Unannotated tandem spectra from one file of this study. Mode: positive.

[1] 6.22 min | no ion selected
| Ion m/z | RA |
| ---: | ---: |
| 190.83 | 143 |
| 191.15 | 143 |
| 191.40 | 214 |
| 192.40 | 143 |
| 193.00 | 143 |
| 193.20 | 143 |
| 194.30 | 214 |
| 197.83 | 786 |
| 198.24 | 786 |
| 198.70 | 286 |
| 205.90 | 214 |
| 213.30 | 214 |
| 220.36 | 214 |
| 233.70 | 214 |
| 234.10 | 214 |
| 251.90 | 214 |
| 258.34 | 214 |
| 295.20 | 214 |
| 306.00 | 357 |
| 306.26 | 357 |
| 308.70 | 286 |
| 308.98 | 500 |
| 309.26 | 1000 |
| 322.96 | 214 |
| 323.36 | 214 |
| 339.90 | 214 |
| 340.24 | 571 |
| 341.40 | 214 |

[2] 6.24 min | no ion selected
| Ion m/z | RA |
| ---: | ---: |
| 186.25 | 222 |
| 189.80 | 222 |
| 190.00 | 222 |
| 191.20 | 222 |
| 193.00 | 333 |
| 195.20 | 222 |
| 196.10 | 333 |
| 197.86 | 889 |
| 198.21 | 1000 |
| 198.50 | 778 |
| 199.40 | 333 |
| 202.00 | 333 |
| 235.50 | 333 |
| 250.40 | 333 |
| 257.36 | 333 |
| 303.10 | 333 |
| 306.20 | 333 |
| 306.90 | 333 |
| 308.98 | 444 |
| 309.21 | 556 |
| 309.36 | 444 |
| 309.90 | 333 |
| 322.30 | 444 |
| 322.90 | 333 |
| 340.10 | 556 |
| 340.36 | 333 |
| 382.20 | 333 |
| 417.57 | 444 |

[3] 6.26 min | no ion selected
| Ion m/z | RA |
| ---: | ---: |
| 188.10 | 272 |
| 191.46 | 272 |
| 197.74 | 364 |
| 197.92 | 545 |
| 198.05 | 818 |
| 198.30 | 1000 |
| 200.10 | 272 |
| 202.00 | 455 |
| 202.20 | 364 |
| 213.00 | 272 |
| 213.30 | 272 |
| 231.30 | 455 |
| 246.00 | 364 |
| 251.80 | 272 |
| 253.20 | 272 |
| 295.30 | 272 |
| 306.10 | 272 |
| 307.10 | 455 |
| 308.20 | 272 |
| 308.84 | 364 |
| 309.04 | 455 |
| 309.40 | 636 |
| 309.60 | 272 |
| 310.90 | 272 |
| 339.80 | 818 |
| 340.20 | 272 |
| 360.20 | 272 |
| 381.30 | 364 |

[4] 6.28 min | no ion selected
| Ion m/z | RA |
| ---: | ---: |
| 191.10 | 364 |
| 191.30 | 273 |
| 192.70 | 273 |
| 193.14 | 364 |
| 197.96 | 1000 |
| 198.25 | 727 |
| 198.50 | 364 |
| 204.00 | 273 |
| 212.90 | 273 |
| 218.20 | 273 |
| 225.70 | 273 |
| 227.20 | 273 |
| 230.16 | 273 |
| 280.10 | 364 |
| 296.20 | 545 |
| 305.60 | 273 |
| 305.90 | 364 |
| 308.00 | 273 |
| 308.88 | 364 |
| 309.12 | 455 |
| 322.00 | 273 |
| 323.46 | 273 |
| 339.84 | 273 |
| 340.20 | 636 |
| 360.10 | 273 |
| 364.20 | 273 |
| 366.00 | 273 |
| 390.40 | 364 |

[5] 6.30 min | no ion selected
| Ion m/z | RA |
| ---: | ---: |
| 190.17 | 167 |
| 190.90 | 167 |
| 191.47 | 167 |
| 192.40 | 167 |
| 192.70 | 167 |
| 193.13 | 167 |
| 195.10 | 167 |
| 198.04 | 583 |
| 198.21 | 1000 |
| 199.10 | 167 |
| 199.40 | 167 |
| 236.20 | 250 |
| 245.20 | 250 |
| 250.10 | 250 |
| 258.10 | 250 |
| 268.30 | 250 |
| 277.20 | 250 |
| 280.50 | 250 |
| 295.90 | 500 |
| 296.24 | 417 |
| 306.30 | 333 |
| 307.30 | 250 |
| 308.74 | 417 |
| 309.03 | 333 |
| 323.16 | 333 |
| 326.00 | 250 |
| 338.50 | 250 |
| 339.83 | 417 |

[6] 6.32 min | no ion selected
| Ion m/z | RA |
| ---: | ---: |
| 185.90 | 231 |
| 188.80 | 154 |
| 189.10 | 154 |
| 189.90 | 308 |
| 191.80 | 154 |
| 197.97 | 539 |
| 198.21 | 1000 |
| 202.10 | 154 |
| 202.50 | 154 |
| 206.00 | 154 |
| 217.40 | 231 |
| 229.90 | 231 |
| 236.40 | 231 |
| 237.40 | 231 |
| 238.20 | 231 |
| 239.30 | 231 |
| 276.20 | 231 |
| 292.10 | 308 |
| 294.90 | 308 |
| 308.80 | 461 |
| 310.40 | 385 |
| 323.00 | 231 |
| 335.80 | 308 |
| 339.20 | 231 |
| 340.09 | 231 |
| 340.40 | 231 |
| 343.10 | 308 |
| 386.10 | 231 |

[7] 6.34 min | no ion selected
| Ion m/z | RA |
| ---: | ---: |
| 188.10 | 105 |
| 189.00 | 105 |
| 190.10 | 105 |
| 190.30 | 158 |
| 193.10 | 105 |
| 194.27 | 105 |
| 197.93 | 1000 |
| 198.30 | 526 |
| 200.30 | 105 |
| 202.10 | 105 |
| 202.30 | 158 |
| 217.30 | 158 |
| 220.14 | 211 |
| 224.40 | 158 |
| 253.20 | 158 |
| 290.50 | 211 |
| 295.94 | 158 |
| 298.30 | 211 |
| 302.20 | 158 |
| 306.00 | 316 |
| 308.24 | 158 |
| 309.10 | 211 |
| 309.36 | 211 |
| 339.97 | 263 |
| 340.20 | 263 |
| 341.00 | 158 |
| 378.40 | 158 |
| 416.40 | 158 |

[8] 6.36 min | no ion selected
| Ion m/z | RA |
| ---: | ---: |
| 186.10 | 80 |
| 188.70 | 80 |
| 191.00 | 120 |
| 194.40 | 120 |
| 195.24 | 120 |
| 197.94 | 1000 |
| 198.10 | 720 |
| 199.90 | 120 |
| 200.33 | 80 |
| 202.00 | 80 |
| 202.39 | 120 |
| 232.10 | 160 |
| 233.40 | 120 |
| 235.36 | 120 |
| 242.90 | 200 |
| 273.40 | 120 |
| 278.50 | 120 |
| 286.04 | 120 |
| 286.17 | 200 |
| 298.20 | 120 |
| 308.90 | 120 |
| 309.30 | 240 |
| 309.60 | 160 |
| 310.13 | 160 |
| 321.80 | 120 |
| 339.40 | 120 |
| 344.50 | 120 |
| 388.40 | 120 |

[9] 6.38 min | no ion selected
| Ion m/z | RA |
| ---: | ---: |
| 186.00 | 87 |
| 189.40 | 87 |
| 190.40 | 87 |
| 193.30 | 87 |
| 194.10 | 130 |
| 197.30 | 87 |
| 197.92 | 869 |
| 198.10 | 782 |
| 198.31 | 1000 |
| 198.56 | 130 |
| 200.70 | 130 |
| 202.15 | 87 |
| 204.20 | 174 |
| 249.10 | 130 |
| 251.40 | 174 |
| 252.80 | 130 |
| 263.20 | 130 |
| 280.40 | 130 |
| 286.26 | 174 |
| 295.34 | 130 |
| 301.20 | 130 |
| 309.20 | 217 |
| 339.80 | 130 |
| 340.03 | 304 |
| 341.90 | 217 |
| 357.80 | 130 |
| 385.90 | 130 |
| 420.50 | 130 |

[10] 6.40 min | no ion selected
| Ion m/z | RA |
| ---: | ---: |
| 185.00 | 69 |
| 185.80 | 103 |
| 186.00 | 103 |
| 188.70 | 69 |
| 189.10 | 103 |
| 197.92 | 517 |
| 198.11 | 1000 |
| 198.67 | 69 |
| 199.03 | 69 |
| 202.40 | 138 |
| 204.30 | 69 |
| 207.83 | 69 |
| 236.40 | 103 |
| 237.80 | 69 |
| 245.60 | 69 |
| 254.00 | 69 |
| 258.10 | 69 |
| 285.93 | 345 |
| 298.00 | 138 |
| 298.40 | 172 |
| 306.10 | 138 |
| 307.10 | 103 |
| 309.17 | 172 |
| 319.10 | 138 |
| 323.40 | 103 |
| 330.40 | 103 |
| 354.90 | 103 |
| 428.60 | 103 |

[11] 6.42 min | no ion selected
| Ion m/z | RA |
| ---: | ---: |
| 185.00 | 87 |
| 187.10 | 87 |
| 187.40 | 130 |
| 188.10 | 130 |
| 189.30 | 87 |
| 192.80 | 87 |
| 194.40 | 87 |
| 195.00 | 87 |
| 195.50 | 87 |
| 198.06 | 1000 |
| 198.32 | 609 |
| 199.20 | 217 |
| 200.05 | 87 |
| 202.40 | 87 |
| 215.20 | 174 |
| 226.50 | 217 |
| 228.20 | 174 |
| 232.80 | 130 |
| 238.20 | 130 |
| 242.30 | 130 |
| 278.30 | 130 |
| 285.90 | 217 |
| 286.14 | 130 |
| 286.44 | 217 |
| 291.80 | 130 |
| 340.46 | 130 |
| 360.10 | 130 |
| 360.40 | 130 |

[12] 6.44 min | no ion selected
| Ion m/z | RA |
| ---: | ---: |
| 189.50 | 308 |
| 190.20 | 154 |
| 192.30 | 154 |
| 197.92 | 1000 |
| 198.28 | 1000 |
| 199.20 | 154 |
| 201.80 | 154 |
| 202.40 | 154 |
| 204.30 | 154 |
| 205.90 | 154 |
| 210.00 | 154 |
| 211.20 | 154 |
| 219.00 | 154 |
| 223.40 | 154 |
| 226.40 | 154 |
| 231.20 | 154 |
| 238.70 | 231 |
| 239.00 | 154 |
| 263.30 | 231 |
| 278.00 | 231 |
| 285.96 | 231 |
| 286.29 | 461 |
| 298.30 | 308 |
| 299.54 | 231 |
| 308.90 | 385 |
| 340.03 | 308 |
| 343.20 | 231 |
| 403.50 | 231 |

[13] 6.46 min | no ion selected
| Ion m/z | RA |
| ---: | ---: |
| 185.30 | 250 |
| 196.37 | 167 |
| 197.97 | 917 |
| 198.30 | 1000 |
| 198.80 | 250 |
| 202.30 | 167 |
| 204.00 | 250 |
| 204.50 | 167 |
| 207.70 | 167 |
| 208.17 | 167 |
| 213.30 | 167 |
| 226.20 | 250 |
| 227.20 | 250 |
| 230.70 | 167 |
| 232.20 | 167 |
| 233.70 | 250 |
| 245.90 | 250 |
| 246.30 | 250 |
| 280.30 | 250 |
| 286.10 | 333 |
| 286.41 | 417 |
| 306.30 | 250 |
| 307.90 | 333 |
| 309.00 | 333 |
| 314.20 | 250 |
| 340.30 | 250 |
| 371.30 | 250 |
| 379.10 | 250 |

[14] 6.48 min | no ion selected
| Ion m/z | RA |
| ---: | ---: |
| 185.30 | 333 |
| 189.23 | 222 |
| 197.20 | 333 |
| 197.90 | 1000 |
| 198.34 | 556 |
| 202.40 | 333 |
| 204.04 | 333 |
| 204.30 | 444 |
| 207.27 | 444 |
| 210.60 | 222 |
| 211.10 | 222 |
| 212.10 | 333 |
| 227.10 | 333 |
| 227.30 | 222 |
| 228.33 | 222 |
| 228.47 | 222 |
| 230.10 | 333 |
| 246.90 | 333 |
| 258.20 | 333 |
| 268.00 | 333 |
| 279.20 | 333 |
| 285.80 | 333 |
| 286.17 | 667 |
| 298.70 | 333 |
| 340.20 | 333 |
| 400.60 | 444 |
| 406.10 | 333 |
| 421.30 | 333 |

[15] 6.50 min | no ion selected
| Ion m/z | RA |
| ---: | ---: |
| 185.28 | 333 |
| 187.80 | 500 |
| 189.40 | 333 |
| 197.93 | 333 |
| 198.24 | 667 |
| 198.50 | 333 |
| 200.40 | 500 |
| 211.20 | 333 |
| 212.90 | 333 |
| 225.90 | 500 |
| 232.10 | 333 |
| 249.10 | 333 |
| 249.30 | 500 |
| 249.50 | 500 |
| 252.00 | 333 |
| 254.70 | 333 |
| 265.30 | 333 |
| 268.40 | 333 |
| 274.75 | 333 |
| 276.98 | 333 |
| 277.50 | 333 |
| 279.90 | 333 |
| 285.60 | 1000 |
| 286.06 | 333 |
| 294.50 | 333 |
| 295.50 | 333 |
| 298.00 | 333 |
| 300.90 | 500 |

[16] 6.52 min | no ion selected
| Ion m/z | RA |
| ---: | ---: |
| 189.40 | 428 |
| 191.07 | 286 |
| 192.00 | 286 |
| 198.00 | 714 |
| 198.20 | 571 |
| 199.00 | 714 |
| 201.90 | 286 |
| 202.20 | 286 |
| 204.20 | 286 |
| 206.30 | 286 |
| 211.00 | 286 |
| 213.40 | 571 |
| 217.30 | 428 |
| 217.90 | 286 |
| 218.30 | 428 |
| 220.30 | 286 |
| 226.80 | 286 |
| 230.30 | 286 |
| 234.20 | 286 |
| 242.40 | 286 |
| 246.30 | 286 |
| 246.80 | 571 |
| 255.90 | 286 |
| 268.10 | 571 |
| 274.96 | 714 |
| 286.00 | 428 |
| 323.26 | 428 |
| 340.10 | 1000 |

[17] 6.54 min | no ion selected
| Ion m/z | RA |
| ---: | ---: |
| 185.15 | 286 |
| 189.06 | 571 |
| 191.00 | 286 |
| 191.23 | 286 |
| 198.40 | 286 |
| 202.30 | 286 |
| 205.10 | 286 |
| 205.30 | 286 |
| 219.23 | 286 |
| 225.10 | 428 |
| 232.63 | 286 |
| 235.80 | 428 |
| 243.40 | 286 |
| 247.20 | 286 |
| 253.00 | 286 |
| 257.10 | 286 |
| 259.90 | 428 |
| 275.00 | 286 |
| 275.30 | 1000 |
| 276.10 | 428 |
| 276.96 | 571 |
| 277.30 | 428 |
| 286.20 | 571 |
| 292.30 | 428 |
| 310.00 | 428 |
| 312.90 | 428 |
| 325.10 | 428 |
| 340.00 | 428 |

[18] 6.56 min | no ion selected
| Ion m/z | RA |
| ---: | ---: |
| 185.10 | 250 |
| 185.50 | 375 |
| 188.10 | 375 |
| 189.10 | 625 |
| 194.00 | 250 |
| 198.33 | 250 |
| 201.00 | 375 |
| 202.20 | 250 |
| 202.40 | 375 |
| 203.70 | 375 |
| 208.30 | 250 |
| 212.90 | 250 |
| 218.80 | 250 |
| 228.00 | 250 |
| 228.60 | 250 |
| 231.20 | 250 |
| 247.00 | 250 |
| 252.10 | 250 |
| 252.50 | 250 |
| 258.70 | 375 |
| 273.40 | 375 |
| 274.80 | 1000 |
| 275.25 | 250 |
| 276.90 | 375 |
| 277.10 | 625 |
| 277.40 | 750 |
| 299.40 | 375 |
| 360.50 | 375 |

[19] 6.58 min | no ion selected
| Ion m/z | RA |
| ---: | ---: |
| 185.20 | 428 |
| 185.37 | 143 |
| 186.10 | 143 |
| 190.90 | 143 |
| 191.40 | 143 |
| 197.80 | 214 |
| 201.50 | 143 |
| 204.80 | 143 |
| 205.70 | 143 |
| 209.10 | 214 |
| 212.60 | 143 |
| 226.10 | 214 |
| 229.40 | 143 |
| 239.10 | 214 |
| 242.60 | 143 |
| 259.25 | 143 |
| 260.00 | 143 |
| 264.10 | 214 |
| 271.40 | 143 |
| 274.80 | 143 |
| 275.00 | 143 |
| 276.01 | 357 |
| 276.92 | 286 |
| 277.30 | 1000 |
| 286.13 | 286 |
| 287.00 | 214 |
| 294.50 | 286 |
| 302.46 | 214 |

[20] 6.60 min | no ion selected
| Ion m/z | RA |
| ---: | ---: |
| 187.90 | 875 |
| 193.60 | 250 |
| 202.00 | 375 |
| 205.80 | 750 |
| 206.10 | 375 |
| 206.30 | 375 |
| 206.50 | 250 |
| 209.50 | 250 |
| 211.10 | 375 |
| 212.70 | 250 |
| 213.23 | 250 |
| 215.30 | 375 |
| 228.10 | 250 |
| 228.70 | 250 |
| 231.20 | 250 |
| 231.40 | 250 |
| 235.80 | 250 |
| 251.30 | 250 |
| 258.80 | 625 |
| 259.15 | 250 |
| 263.30 | 250 |
| 275.20 | 500 |
| 276.05 | 625 |
| 276.27 | 500 |
| 276.98 | 1000 |
| 277.44 | 625 |
| 285.90 | 375 |
| 324.20 | 375 |

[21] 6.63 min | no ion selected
| Ion m/z | RA |
| ---: | ---: |
| 185.12 | 65 |
| 186.70 | 65 |
| 188.13 | 65 |
| 192.30 | 65 |
| 196.10 | 65 |
| 201.60 | 65 |
| 202.20 | 129 |
| 203.00 | 65 |
| 204.90 | 97 |
| 208.30 | 65 |
| 210.50 | 65 |
| 213.34 | 129 |
| 230.90 | 97 |
| 241.40 | 129 |
| 245.00 | 97 |
| 257.80 | 97 |
| 259.40 | 129 |
| 265.30 | 97 |
| 275.34 | 129 |
| 276.05 | 290 |
| 276.30 | 226 |
| 276.90 | 1000 |
| 277.34 | 355 |
| 278.10 | 161 |
| 288.30 | 97 |
| 300.60 | 129 |
| 360.00 | 226 |
| 360.40 | 161 |

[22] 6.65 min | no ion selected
| Ion m/z | RA |
| ---: | ---: |
| 185.00 | 222 |
| 185.30 | 278 |
| 187.97 | 111 |
| 188.30 | 111 |
| 189.00 | 222 |
| 194.50 | 111 |
| 195.00 | 167 |
| 197.80 | 111 |
| 202.20 | 111 |
| 204.30 | 111 |
| 204.50 | 111 |
| 206.00 | 222 |
| 206.25 | 389 |
| 206.50 | 167 |
| 211.30 | 167 |
| 259.10 | 444 |
| 275.16 | 167 |
| 275.74 | 167 |
| 276.00 | 389 |
| 276.16 | 333 |
| 276.40 | 278 |
| 276.88 | 722 |
| 277.01 | 1000 |
| 277.33 | 889 |
| 279.00 | 167 |
| 296.30 | 167 |
| 308.80 | 167 |
| 420.10 | 167 |

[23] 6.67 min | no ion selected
| Ion m/z | RA |
| ---: | ---: |
| 185.38 | 91 |
| 186.44 | 136 |
| 187.00 | 136 |
| 188.00 | 91 |
| 193.20 | 182 |
| 195.30 | 136 |
| 202.27 | 227 |
| 204.60 | 91 |
| 205.00 | 91 |
| 205.22 | 91 |
| 206.05 | 136 |
| 206.15 | 182 |
| 206.36 | 227 |
| 206.60 | 136 |
| 207.30 | 91 |
| 208.00 | 91 |
| 212.90 | 91 |
| 242.10 | 182 |
| 247.20 | 136 |
| 275.83 | 182 |
| 276.02 | 227 |
| 276.40 | 273 |
| 276.97 | 818 |
| 277.25 | 1000 |
| 277.86 | 136 |
| 278.21 | 136 |
| 278.80 | 136 |
| 323.10 | 136 |

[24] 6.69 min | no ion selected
| Ion m/z | RA |
| ---: | ---: |
| 188.11 | 130 |
| 197.10 | 130 |
| 201.90 | 130 |
| 204.96 | 130 |
| 205.90 | 174 |
| 206.14 | 304 |
| 206.32 | 304 |
| 211.60 | 217 |
| 213.43 | 217 |
| 217.20 | 174 |
| 219.90 | 130 |
| 248.20 | 130 |
| 254.00 | 174 |
| 258.70 | 130 |
| 259.14 | 130 |
| 260.00 | 130 |
| 276.02 | 391 |
| 276.34 | 478 |
| 276.92 | 826 |
| 277.11 | 1000 |
| 277.33 | 1000 |
| 277.77 | 217 |
| 278.10 | 217 |
| 278.44 | 130 |
| 279.40 | 130 |
| 280.00 | 130 |
| 314.40 | 130 |
| 331.10 | 130 |

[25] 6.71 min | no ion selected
| Ion m/z | RA |
| ---: | ---: |
| 185.13 | 421 |
| 185.40 | 105 |
| 187.16 | 158 |
| 188.40 | 105 |
| 191.90 | 105 |
| 194.30 | 105 |
| 196.10 | 105 |
| 205.25 | 158 |
| 205.96 | 316 |
| 206.30 | 421 |
| 207.00 | 105 |
| 210.99 | 158 |
| 214.20 | 158 |
| 229.10 | 211 |
| 242.00 | 158 |
| 242.40 | 158 |
| 243.20 | 158 |
| 275.80 | 316 |
| 276.07 | 631 |
| 276.30 | 158 |
| 276.89 | 579 |
| 277.15 | 1000 |
| 277.90 | 211 |
| 278.10 | 211 |
| 279.10 | 158 |
| 289.00 | 158 |
| 311.20 | 158 |
| 340.00 | 158 |

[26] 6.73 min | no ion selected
| Ion m/z | RA |
| ---: | ---: |
| 185.14 | 211 |
| 185.26 | 263 |
| 186.90 | 105 |
| 187.10 | 105 |
| 187.40 | 105 |
| 188.15 | 211 |
| 195.33 | 105 |
| 202.83 | 105 |
| 204.34 | 211 |
| 204.70 | 105 |
| 205.00 | 316 |
| 205.20 | 263 |
| 206.17 | 526 |
| 211.00 | 158 |
| 211.40 | 158 |
| 228.31 | 158 |
| 229.40 | 158 |
| 231.00 | 263 |
| 243.50 | 158 |
| 258.20 | 158 |
| 259.06 | 158 |
| 260.40 | 316 |
| 264.00 | 211 |
| 276.06 | 474 |
| 277.01 | 1000 |
| 277.23 | 895 |
| 277.95 | 158 |
| 360.00 | 158 |

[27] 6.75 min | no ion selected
| Ion m/z | RA |
| ---: | ---: |
| 185.12 | 200 |
| 185.90 | 200 |
| 186.80 | 200 |
| 187.00 | 200 |
| 188.00 | 200 |
| 188.26 | 500 |
| 191.40 | 300 |
| 203.73 | 400 |
| 204.60 | 400 |
| 204.93 | 1000 |
| 205.32 | 700 |
| 205.83 | 800 |
| 206.36 | 800 |
| 206.60 | 300 |
| 211.00 | 300 |
| 211.30 | 600 |
| 231.31 | 300 |
| 257.93 | 400 |
| 276.00 | 400 |
| 276.30 | 300 |
| 276.95 | 600 |
| 277.25 | 800 |
| 278.10 | 300 |
| 292.40 | 300 |
| 297.90 | 300 |
| 335.20 | 300 |
| 359.76 | 300 |
| 379.60 | 300 |

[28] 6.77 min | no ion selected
| Ion m/z | RA |
| ---: | ---: |
| 185.00 | 444 |
| 186.40 | 333 |
| 187.10 | 333 |
| 187.30 | 333 |
| 191.00 | 444 |
| 191.30 | 333 |
| 203.83 | 444 |
| 203.96 | 333 |
| 204.30 | 333 |
| 204.95 | 1000 |
| 205.34 | 333 |
| 205.90 | 333 |
| 206.20 | 667 |
| 208.20 | 333 |
| 210.80 | 889 |
| 213.10 | 444 |
| 213.40 | 444 |
| 225.20 | 333 |
| 231.30 | 556 |
| 237.50 | 333 |
| 258.00 | 444 |
| 258.30 | 444 |
| 276.16 | 333 |
| 276.85 | 333 |
| 276.98 | 778 |
| 277.16 | 889 |
| 308.80 | 444 |
| 408.20 | 444 |

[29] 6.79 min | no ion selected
| Ion m/z | RA |
| ---: | ---: |
| 185.40 | 300 |
| 187.07 | 400 |
| 188.47 | 200 |
| 191.40 | 200 |
| 191.60 | 300 |
| 192.95 | 200 |
| 194.30 | 300 |
| 194.80 | 300 |
| 198.00 | 300 |
| 202.30 | 200 |
| 202.50 | 200 |
| 202.70 | 200 |
| 203.75 | 200 |
| 203.91 | 400 |
| 204.16 | 300 |
| 205.04 | 900 |
| 205.21 | 1000 |
| 205.46 | 400 |
| 206.12 | 400 |
| 212.90 | 600 |
| 213.10 | 400 |
| 230.80 | 300 |
| 277.27 | 500 |
| 278.07 | 400 |
| 332.00 | 300 |
| 334.40 | 300 |
| 408.50 | 300 |
| 409.80 | 300 |

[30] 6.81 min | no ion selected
| Ion m/z | RA |
| ---: | ---: |
| 185.20 | 235 |
| 187.00 | 176 |
| 187.30 | 235 |
| 191.20 | 176 |
| 191.50 | 176 |
| 192.40 | 176 |
| 197.10 | 176 |
| 204.00 | 294 |
| 204.30 | 176 |
| 204.87 | 353 |
| 205.11 | 235 |
| 205.33 | 1000 |
| 206.50 | 176 |
| 210.74 | 176 |
| 218.20 | 176 |
| 232.30 | 176 |
| 251.50 | 176 |
| 258.20 | 176 |
| 261.80 | 176 |
| 275.90 | 176 |
| 276.80 | 235 |
| 277.10 | 176 |
| 277.30 | 176 |
| 277.80 | 176 |
| 278.10 | 294 |
| 314.10 | 235 |
| 359.80 | 176 |
| 387.30 | 176 |

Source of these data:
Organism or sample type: Homo sapiens
Mass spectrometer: ABI Sciex 5500 QTrap
This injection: method: HILIC, ZIC-HILIC, triple-quadrupole precursor ion scan m/z 85; time: 24 h; material: breast cancer cells; dose: 50 nM; medium: RPMI-1640 with 10% dialyzed FBS; strain: BT-474
Study: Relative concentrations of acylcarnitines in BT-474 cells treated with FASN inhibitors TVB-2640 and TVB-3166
